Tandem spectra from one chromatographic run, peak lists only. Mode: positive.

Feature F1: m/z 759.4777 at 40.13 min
184.0530 (62%)
217.1631 (17%)
219.1374 (35%)
281.0426 (13%)
282.1260 (13%)
314.3373 (9%)
355.0449 (11%)
429.3331 (13%)
430.1603 (9%)
468.1695 (22%)
475.4488 (16%)
476.2794 (13%)
504.1787 (17%)
511.3081 (8%)
520.0172 (10%)
524.3541 (100%)
526.7944 (9%)
616.6688 (9%)
617.7083 (27%)
618.5848 (14%)
627.7596 (9%)
630.2767 (71%)
640.3147 (9%)
685.6447 (13%)
699.4288 (11%)
741.5698 (17%)
742.5823 (28%)
747.6035 (16%)

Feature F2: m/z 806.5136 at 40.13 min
152.0079 (6%)
184.0749 (10%)
219.1761 (5%)
241.1582 (4%)
370.1770 (22%)
382.1725 (1%)
588.3462 (15%)
589.8799 (1%)
806.5142 (100%)

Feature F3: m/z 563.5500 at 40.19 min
243.2263 (14%)
269.2610 (13%)
280.2519 (100%)
281.3230 (31%)
282.3402 (22%)
299.1897 (49%)
307.2739 (19%)
308.3416 (15%)
312.2356 (12%)
313.3543 (62%)
327.2959 (26%)
334.3025 (12%)
362.9506 (17%)
367.4271 (15%)
370.1674 (13%)
434.3983 (14%)
449.2727 (13%)
467.0074 (13%)
479.4339 (14%)
491.5894 (30%)
501.6967 (25%)
504.2297 (25%)
507.2768 (28%)
527.4656 (13%)
545.4771 (97%)
546.5773 (93%)
547.5026 (19%)
554.9936 (16%)

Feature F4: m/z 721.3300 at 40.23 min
369.0875 (13%)
515.1383 (29%)
592.0604 (3%)
609.1898 (14%)
633.3267 (4%)
665.2620 (100%)
689.3510 (6%)

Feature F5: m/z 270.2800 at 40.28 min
100.8638 (12%)
123.0647 (5%)
126.1505 (8%)
138.0904 (7%)
159.0416 (37%)
166.0378 (6%)
174.2193 (13%)
181.1727 (8%)
201.2147 (8%)
210.2587 (9%)
211.1329 (4%)
212.2244 (13%)
213.2639 (5%)
217.1927 (5%)
220.1899 (6%)
228.2117 (6%)
234.2277 (34%)
235.2279 (71%)
242.1967 (7%)
252.2171 (76%)
253.3077 (100%)
254.2199 (5%)

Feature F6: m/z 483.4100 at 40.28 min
95.0865 (4%)
97.1024 (3%)
109.1022 (5%)
123.1177 (5%)
125.0969 (4%)
135.1178 (3%)
137.1338 (3%)
149.1346 (2%)
163.1496 (2%)
172.1347 (4%)
191.1803 (3%)
217.1570 (7%)
275.2751 (3%)
293.2857 (10%)
303.2729 (4%)
319.2666 (4%)
321.2820 (20%)
329.1758 (3%)
339.2916 (29%)
357.3031 (100%)
375.3336 (3%)
393.3394 (33%)
411.3503 (71%)
447.3643 (2%)
465.3747 (47%)

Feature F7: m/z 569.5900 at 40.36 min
284.2502 (51%)
285.2682 (100%)
286.2630 (54%)

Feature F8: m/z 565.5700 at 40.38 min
215.1102 (3%)
241.1969 (4%)
265.2601 (5%)
271.2931 (6%)
279.0392 (4%)
281.3325 (18%)
282.2734 (100%)
284.2863 (65%)
310.3704 (3%)
335.1917 (12%)
377.1867 (2%)
453.2336 (5%)
509.2257 (77%)
510.1126 (3%)
547.6051 (5%)

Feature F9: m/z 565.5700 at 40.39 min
215.1782 (3%)
241.2242 (2%)
271.2937 (6%)
279.2027 (3%)
282.3006 (100%)
284.2704 (64%)
299.3625 (3%)
309.3351 (14%)
310.3719 (2%)
335.1931 (14%)
453.1898 (4%)
509.2181 (85%)
510.2206 (4%)
547.5760 (3%)

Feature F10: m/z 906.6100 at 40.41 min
417.2057 (2%)
427.4381 (4%)
490.2701 (7%)
576.5493 (7%)
577.6337 (6%)
605.7126 (7%)
606.6528 (5%)
621.7797 (3%)
622.6678 (7%)
623.5245 (100%)
635.7451 (5%)
639.3543 (4%)
663.8904 (2%)
731.3202 (3%)
738.6006 (2%)
759.4244 (3%)
803.9095 (2%)
813.5731 (5%)
816.3746 (5%)
821.2677 (7%)
832.4502 (3%)
834.6315 (5%)
844.6899 (4%)
849.4412 (4%)
861.6410 (3%)
871.7101 (4%)
888.8611 (18%)
889.7886 (15%)

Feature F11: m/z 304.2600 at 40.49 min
303.2709 (25%)
303.7727 (14%)
304.0284 (2%)
304.1411 (1%)
304.1588 (1%)
304.1735 (1%)
304.1880 (1%)
304.2254 (1%)
304.2636 (100%)
304.3036 (2%)
304.3143 (1%)
304.3326 (1%)
304.3665 (1%)

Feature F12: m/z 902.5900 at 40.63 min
259.2695 (2%)
306.9284 (2%)
311.3396 (54%)
399.3706 (4%)
450.3891 (4%)
499.3336 (3%)
506.3674 (8%)
507.4212 (2%)
512.1743 (11%)
601.4731 (4%)
602.8391 (3%)
603.6703 (100%)
605.5167 (6%)
618.3517 (2%)
629.5953 (5%)
632.0647 (8%)
647.7495 (7%)
667.1412 (5%)
715.1855 (5%)
743.5319 (8%)
768.7402 (4%)
777.8790 (5%)
806.6985 (3%)
867.8926 (4%)
884.6625 (11%)
885.7933 (31%)
894.1934 (7%)

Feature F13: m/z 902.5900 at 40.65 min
311.2860 (23%)
398.3082 (2%)
425.4963 (3%)
486.4229 (4%)
502.4472 (10%)
550.5389 (2%)
551.5020 (6%)
603.5253 (100%)
604.5966 (6%)
605.5087 (6%)
606.6464 (7%)
614.5688 (4%)
631.5161 (4%)
632.2346 (2%)
704.4384 (3%)
709.6857 (2%)
825.6196 (3%)
826.4946 (3%)
839.5109 (3%)
849.5331 (5%)
855.6749 (4%)
857.3914 (6%)
866.7561 (3%)
872.2029 (3%)
880.8760 (7%)
884.6024 (8%)
885.8231 (39%)
902.5850 (52%)

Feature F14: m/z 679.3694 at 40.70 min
184.1933 (15%)
184.9869 (13%)
187.8581 (5%)
208.1813 (9%)
210.1564 (6%)
219.1846 (6%)
327.1982 (12%)
367.2119 (7%)
389.1932 (9%)
393.4749 (10%)
460.5520 (14%)
491.4836 (17%)
561.4704 (14%)
579.6705 (5%)
589.4985 (9%)
591.3725 (13%)
594.4277 (5%)
605.3085 (7%)
607.4160 (10%)
616.5578 (7%)
619.4688 (18%)
623.1890 (18%)
633.6385 (16%)
649.7969 (9%)
661.6437 (37%)
662.5928 (100%)
668.4490 (10%)
670.3880 (13%)

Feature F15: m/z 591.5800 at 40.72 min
219.2598 (16%)
265.3013 (16%)
297.1201 (19%)
306.3268 (46%)
308.2221 (76%)
309.2898 (12%)
310.3121 (48%)
325.2981 (28%)
343.1547 (14%)
349.3483 (12%)
353.1464 (14%)
405.1016 (15%)
449.7831 (19%)
492.4018 (25%)
496.3604 (29%)
509.1925 (12%)
519.4266 (21%)
529.3683 (30%)
531.3970 (37%)
535.4274 (17%)
542.4789 (16%)
546.4666 (13%)
555.6500 (37%)
560.3560 (17%)
573.5813 (100%)
574.5022 (72%)
580.8587 (30%)
582.6053 (27%)

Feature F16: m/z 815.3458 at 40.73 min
116.9689 (23%)
117.0557 (6%)
133.0868 (4%)
184.0748 (24%)
186.7980 (3%)
195.0377 (81%)
311.2968 (100%)
312.3003 (27%)
609.3384 (4%)
628.4119 (3%)

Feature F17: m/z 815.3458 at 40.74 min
184.0397 (5%)
194.9542 (100%)
195.9144 (4%)
205.1189 (2%)
261.9193 (3%)
309.3819 (2%)
311.2432 (92%)
312.2826 (27%)
383.2501 (3%)
399.3935 (3%)
441.6698 (5%)
443.4202 (6%)
493.0140 (3%)
501.1388 (4%)
531.4420 (4%)
532.3901 (4%)
571.6671 (5%)
573.7087 (3%)
630.5549 (7%)
729.2900 (2%)
755.5981 (3%)
759.5055 (3%)
769.7969 (6%)
770.6791 (7%)
779.7729 (4%)
795.9489 (2%)
797.4554 (18%)
798.8198 (6%)

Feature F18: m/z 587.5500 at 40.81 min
138.9548 (7%)
163.1234 (9%)
175.1698 (8%)
238.2101 (7%)
249.2677 (18%)
280.8357 (7%)
322.1662 (8%)
343.8377 (10%)
370.1005 (13%)
423.4189 (8%)
439.2437 (10%)
440.2525 (13%)
445.3223 (73%)
446.2020 (9%)
460.3097 (13%)
497.0603 (8%)
502.3798 (14%)
505.3517 (11%)
529.3088 (25%)
530.3274 (9%)
531.4067 (20%)
545.3758 (10%)
556.4853 (10%)
557.3848 (17%)
569.5792 (100%)
570.4888 (63%)
576.8855 (7%)
578.3776 (14%)

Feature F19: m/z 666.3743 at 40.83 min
215.1446 (3%)
223.0537 (3%)
271.2078 (7%)
279.1168 (9%)
335.1800 (11%)
433.1573 (4%)
453.1272 (7%)
509.1893 (38%)
565.2524 (15%)
621.3154 (100%)

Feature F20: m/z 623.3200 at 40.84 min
147.1182 (3%)
148.1214 (1%)
189.1660 (1%)
190.1683 (1%)
223.0537 (1%)
239.0485 (1%)
240.0535 (1%)
244.9999 (3%)
246.0023 (1%)
279.1159 (1%)
295.1122 (1%)
296.1144 (1%)
321.0307 (1%)
377.0936 (1%)
378.0981 (2%)
379.0999 (1%)
433.1581 (11%)
434.1611 (19%)
435.1637 (11%)
566.2556 (1%)
567.2584 (1%)
623.3228 (100%)

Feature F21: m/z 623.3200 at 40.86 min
215.0979 (3%)
216.1659 (2%)
241.1752 (3%)
242.1817 (5%)
243.2867 (3%)
271.2898 (5%)
272.2144 (7%)
273.2327 (4%)
279.0526 (3%)
280.1549 (4%)
335.1542 (5%)
336.1647 (10%)
337.1418 (7%)
361.1029 (7%)
377.0583 (3%)
378.0953 (3%)
417.1749 (48%)
433.1666 (19%)
434.1584 (29%)
435.1703 (12%)
454.2783 (4%)
455.1110 (3%)
509.1780 (3%)
510.2501 (19%)
511.2239 (34%)
566.3240 (37%)
567.2944 (100%)
568.3278 (2%)

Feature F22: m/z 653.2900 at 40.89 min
329.0997 (7%)
385.1632 (4%)
409.0666 (6%)
541.1620 (28%)
597.2250 (100%)
653.2883 (94%)

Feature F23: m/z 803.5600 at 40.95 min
203.0819 (7%)
205.1802 (7%)
219.1343 (100%)
220.1263 (78%)
221.0773 (9%)
233.1167 (9%)
290.7740 (10%)
327.7937 (17%)
349.1332 (11%)
372.7781 (9%)
415.8657 (9%)
445.0410 (18%)
474.1748 (10%)
493.6729 (8%)
561.3586 (7%)
564.5734 (7%)
584.5502 (13%)
674.6509 (8%)
677.0751 (7%)
706.2626 (8%)
728.1722 (9%)
730.3779 (29%)
747.2671 (11%)
751.0648 (7%)
759.4128 (8%)
784.9237 (9%)
785.7195 (43%)
786.5563 (61%)

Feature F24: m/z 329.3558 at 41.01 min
99.1196 (7%)
137.1234 (2%)
175.0737 (17%)
176.9153 (3%)
217.1916 (2%)
241.1492 (3%)
245.0576 (5%)
250.9715 (43%)
252.9082 (100%)
253.8454 (4%)
273.0445 (7%)
297.1317 (3%)
302.2709 (2%)
311.2031 (25%)
312.1617 (6%)
320.2026 (3%)

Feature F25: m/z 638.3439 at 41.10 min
284.2924 (3%)
337.0264 (4%)
393.0889 (7%)
394.0952 (7%)
525.1848 (7%)
526.1876 (24%)
581.2475 (16%)
582.2509 (100%)

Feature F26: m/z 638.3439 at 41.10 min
526.3077 (3%)
581.2715 (15%)
582.3212 (100%)
583.2723 (3%)
621.3491 (28%)

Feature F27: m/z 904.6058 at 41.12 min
249.2186 (4%)
283.3476 (5%)
299.1885 (3%)
309.2339 (9%)
323.2497 (4%)
441.3017 (4%)
472.3385 (6%)
513.0279 (5%)
552.4135 (5%)
553.1998 (4%)
587.2228 (5%)
605.7271 (8%)
621.5374 (32%)
632.5990 (4%)
635.2245 (5%)
657.9424 (3%)
686.7915 (6%)
775.3373 (7%)
781.2698 (6%)
799.6844 (3%)
819.9034 (9%)
826.0992 (7%)
842.3624 (13%)
860.7876 (4%)
869.2944 (5%)
887.0594 (17%)
887.7781 (100%)
904.6143 (12%)

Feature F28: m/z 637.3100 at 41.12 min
393.0900 (6%)
525.1844 (18%)
581.2481 (100%)
637.3101 (41%)

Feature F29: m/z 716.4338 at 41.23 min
191.1687 (5%)
207.0862 (43%)
267.2959 (2%)
285.1288 (8%)
375.9963 (3%)
397.7550 (5%)
410.1498 (100%)
426.2634 (3%)
433.2784 (4%)
452.3455 (4%)
466.1712 (4%)
492.3206 (4%)
496.7630 (2%)
507.6852 (2%)
508.3565 (5%)
510.3690 (4%)
547.4877 (13%)
548.3245 (34%)
603.7778 (9%)
604.5128 (9%)
630.9214 (6%)
656.2910 (3%)
660.3385 (36%)
661.2640 (5%)
684.6082 (3%)
698.6102 (11%)
699.5295 (9%)
706.9027 (3%)

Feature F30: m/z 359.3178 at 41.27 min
137.0477 (3%)
149.0703 (2%)
163.0941 (4%)
177.0760 (3%)
203.1463 (4%)
209.1974 (5%)
217.1823 (2%)
221.2008 (3%)
223.1756 (5%)
235.1085 (26%)
249.1685 (25%)
313.2677 (100%)
341.3202 (39%)

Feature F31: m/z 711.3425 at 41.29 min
369.2396 (11%)
393.0310 (16%)
405.3669 (10%)
423.3790 (9%)
427.2425 (13%)
445.2607 (8%)
514.5317 (8%)
523.4791 (9%)
557.5636 (8%)
591.0473 (21%)
599.4915 (10%)
613.6910 (12%)
621.6558 (10%)
624.3416 (27%)
626.8497 (11%)
638.3280 (9%)
650.9596 (19%)
652.7245 (31%)
653.5457 (100%)
656.4667 (24%)
667.3905 (17%)
669.3820 (15%)
670.2653 (46%)
675.6166 (23%)
684.4082 (11%)
693.5326 (42%)
694.4301 (55%)
703.3790 (15%)

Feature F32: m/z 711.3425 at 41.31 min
261.2858 (12%)
329.2964 (20%)
349.8266 (15%)
407.3875 (14%)
425.3723 (12%)
426.9280 (23%)
453.4732 (17%)
489.2490 (17%)
493.4679 (15%)
579.3760 (14%)
597.3938 (17%)
599.3926 (15%)
626.3843 (13%)
629.2867 (13%)
637.5526 (16%)
638.6121 (13%)
643.4634 (21%)
644.7632 (20%)
648.3903 (17%)
649.6223 (12%)
652.4646 (20%)
653.5333 (100%)
655.4940 (29%)
666.3175 (12%)
670.3533 (42%)
676.3765 (21%)
683.5470 (15%)
693.8146 (72%)

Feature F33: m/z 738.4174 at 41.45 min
191.1448 (3%)
213.1266 (15%)
530.2679 (1%)
532.2861 (2%)
548.2775 (23%)
723.3949 (1%)
738.4153 (100%)

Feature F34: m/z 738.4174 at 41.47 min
213.0531 (4%)
532.3652 (11%)
548.2872 (100%)
549.3363 (10%)
682.3811 (5%)
720.4277 (2%)

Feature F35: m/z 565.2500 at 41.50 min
148.0124 (3%)
159.0817 (8%)
179.0492 (3%)
193.0421 (5%)
213.1664 (5%)
215.1449 (24%)
223.0536 (32%)
231.0791 (3%)
243.1770 (8%)
271.2085 (40%)
279.1169 (46%)
281.2982 (8%)
282.2821 (15%)
297.1309 (3%)
299.3085 (11%)
309.3310 (8%)
310.3133 (12%)
316.6963 (2%)
327.3396 (14%)
335.1797 (29%)
349.8831 (3%)
354.3041 (3%)
370.2184 (2%)
377.0952 (13%)
397.0630 (4%)
453.1260 (33%)
509.1897 (100%)
565.2530 (85%)

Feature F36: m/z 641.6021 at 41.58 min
267.2027 (14%)
282.2495 (15%)
285.2645 (10%)
311.2612 (13%)
361.1504 (9%)
396.2469 (24%)
405.3130 (11%)
413.2458 (16%)
439.3102 (9%)
452.3397 (58%)
464.1052 (9%)
470.4252 (16%)
529.3790 (16%)
554.4584 (10%)
567.7618 (9%)
571.3549 (13%)
578.5259 (18%)
582.6506 (10%)
583.3242 (9%)
584.2441 (20%)
585.4047 (83%)
586.2966 (89%)
606.5774 (9%)
619.4304 (16%)
623.6438 (21%)
624.4873 (100%)
629.7961 (9%)
632.8437 (12%)

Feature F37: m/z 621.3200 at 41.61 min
121.1026 (1%)
147.1181 (3%)
159.0820 (3%)
175.0171 (1%)
189.1657 (1%)
193.0428 (2%)
213.1656 (3%)
215.1450 (9%)
223.0540 (11%)
231.0809 (1%)
241.0654 (1%)
241.1975 (1%)
243.1767 (2%)
244.9995 (2%)
271.2080 (16%)
279.1170 (15%)
295.1117 (2%)
297.1290 (1%)
321.0333 (1%)
335.1801 (11%)
351.1749 (1%)
377.0943 (3%)
397.0626 (1%)
433.1580 (23%)
453.1271 (12%)
509.1896 (30%)
565.2535 (4%)
621.3158 (100%)

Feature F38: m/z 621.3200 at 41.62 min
215.1316 (4%)
241.1909 (7%)
243.2247 (2%)
271.2154 (13%)
279.1208 (6%)
335.1569 (17%)
377.1617 (2%)
433.2051 (13%)
434.2199 (2%)
453.2067 (5%)
509.2550 (42%)
565.2776 (100%)
565.9819 (4%)

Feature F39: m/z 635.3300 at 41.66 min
159.0816 (2%)
163.1132 (16%)
213.1658 (2%)
215.1451 (9%)
219.1763 (56%)
223.0536 (3%)
241.1973 (13%)
243.1766 (3%)
271.2080 (23%)
279.1169 (16%)
335.1801 (20%)
353.1910 (3%)
361.0999 (11%)
417.1626 (6%)
467.1423 (23%)
523.2058 (87%)
579.2688 (100%)
635.3312 (47%)

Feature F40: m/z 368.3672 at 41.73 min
123.1135 (6%)
213.9918 (22%)
221.1093 (8%)
226.0911 (10%)
249.1674 (8%)
254.1220 (7%)
256.2216 (17%)
257.0822 (7%)
263.2339 (8%)
268.2733 (9%)
270.2350 (18%)
278.0331 (6%)
281.2239 (6%)
284.1450 (19%)
294.3531 (15%)
297.2740 (74%)
299.2092 (6%)
304.1865 (15%)
322.2922 (9%)
324.2824 (23%)
326.3646 (15%)
327.0389 (33%)
333.3972 (15%)
336.2727 (9%)
338.3094 (9%)
349.6819 (16%)
350.3810 (100%)
351.2938 (75%)

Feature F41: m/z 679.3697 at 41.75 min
177.1075 (16%)
199.1432 (15%)
227.1844 (14%)
254.8834 (9%)
271.2636 (11%)
293.2175 (9%)
310.3529 (10%)
369.3241 (12%)
370.3637 (11%)
387.3554 (16%)
397.3542 (16%)
409.4036 (12%)
410.2893 (8%)
417.1650 (41%)
491.3138 (8%)
525.2531 (19%)
536.4714 (26%)
546.5623 (11%)
561.5513 (11%)
567.2909 (43%)
597.4491 (9%)
616.2894 (16%)
619.3359 (11%)
621.3304 (24%)
643.3074 (12%)
649.4671 (50%)
659.5670 (17%)
662.2739 (100%)

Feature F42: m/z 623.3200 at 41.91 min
215.1993 (3%)
216.1960 (4%)
241.1493 (5%)
242.1780 (4%)
243.1250 (3%)
271.1693 (4%)
272.1896 (9%)
273.1974 (7%)
279.0848 (5%)
280.1101 (5%)
295.1064 (3%)
335.1825 (6%)
336.1599 (13%)
337.2340 (10%)
352.3035 (3%)
361.1080 (10%)
377.1423 (4%)
378.2210 (4%)
417.1568 (55%)
433.1740 (21%)
434.1925 (37%)
435.1472 (11%)
454.1983 (4%)
509.2755 (5%)
510.2038 (21%)
511.2126 (39%)
566.3453 (34%)
567.2703 (100%)

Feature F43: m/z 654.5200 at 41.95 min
311.2638 (31%)
443.3401 (2%)
597.2605 (3%)
598.2486 (16%)
599.2811 (7%)
637.4457 (100%)

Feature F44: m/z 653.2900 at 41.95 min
99.0273 (7%)
147.1181 (3%)
165.0327 (10%)
241.0654 (3%)
255.0257 (2%)
297.1280 (2%)
298.1331 (3%)
329.0999 (17%)
353.0049 (5%)
353.1906 (22%)
354.1942 (26%)
355.1963 (5%)
385.1652 (3%)
409.0668 (25%)
485.0985 (7%)
540.2411 (6%)
541.1621 (60%)
595.2980 (4%)
596.3028 (30%)
597.2261 (100%)
653.2914 (41%)

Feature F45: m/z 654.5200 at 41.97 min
311.3197 (31%)
598.3149 (16%)
599.3271 (7%)
637.4943 (100%)

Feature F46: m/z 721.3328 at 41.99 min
313.1738 (2%)
369.1453 (17%)
515.1483 (23%)
609.2185 (12%)
633.2551 (5%)
665.2952 (100%)
689.4453 (5%)

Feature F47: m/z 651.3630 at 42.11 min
353.1877 (12%)
539.2987 (4%)
595.3321 (100%)
596.3197 (13%)
651.3636 (3%)

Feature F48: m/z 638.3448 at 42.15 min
337.0280 (4%)
393.0891 (8%)
394.0939 (8%)
470.1293 (2%)
525.1891 (7%)
526.1872 (24%)
581.2473 (13%)
582.2509 (100%)

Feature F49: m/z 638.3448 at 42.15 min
526.2071 (4%)
581.2806 (15%)
582.2601 (100%)
583.3997 (2%)
621.3305 (35%)
627.2533 (4%)

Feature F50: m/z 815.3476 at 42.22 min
194.9785 (100%)
219.1707 (4%)
311.3598 (11%)
574.0466 (3%)
596.4552 (2%)
685.6071 (3%)
755.6622 (2%)
779.7480 (3%)
796.8151 (6%)
797.5620 (10%)
798.3282 (3%)
805.9388 (2%)

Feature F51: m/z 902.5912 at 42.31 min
311.1469 (16%)
410.0815 (10%)
512.3477 (9%)
545.3052 (9%)
592.9798 (7%)
602.6991 (5%)
603.7352 (100%)
604.6663 (9%)
605.5875 (9%)
664.7555 (14%)
691.5073 (10%)
694.2028 (22%)
744.6703 (21%)
766.2233 (11%)
787.5024 (5%)
831.6738 (8%)
835.5336 (13%)
843.0426 (9%)
857.2623 (13%)
858.1377 (32%)
859.4570 (11%)
884.4554 (53%)
885.8011 (64%)
894.3748 (7%)

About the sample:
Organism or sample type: Mus musculus
MS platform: LTQ Orbitrap Velos
Preparation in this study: Lipid extraction from about 2x10^5 dendritic cells; LC-MS in positive ion mode on an LTQ Orbitrap Velos.
Sample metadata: material: dendritic cells; method: lipidomics, positive mode, LTQ Orbitrap Velos; treatment: mock inoculum; time: 24 h
Project: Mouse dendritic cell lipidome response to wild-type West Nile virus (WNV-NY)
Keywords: omics, proteomics, West Nile virus
MassIVE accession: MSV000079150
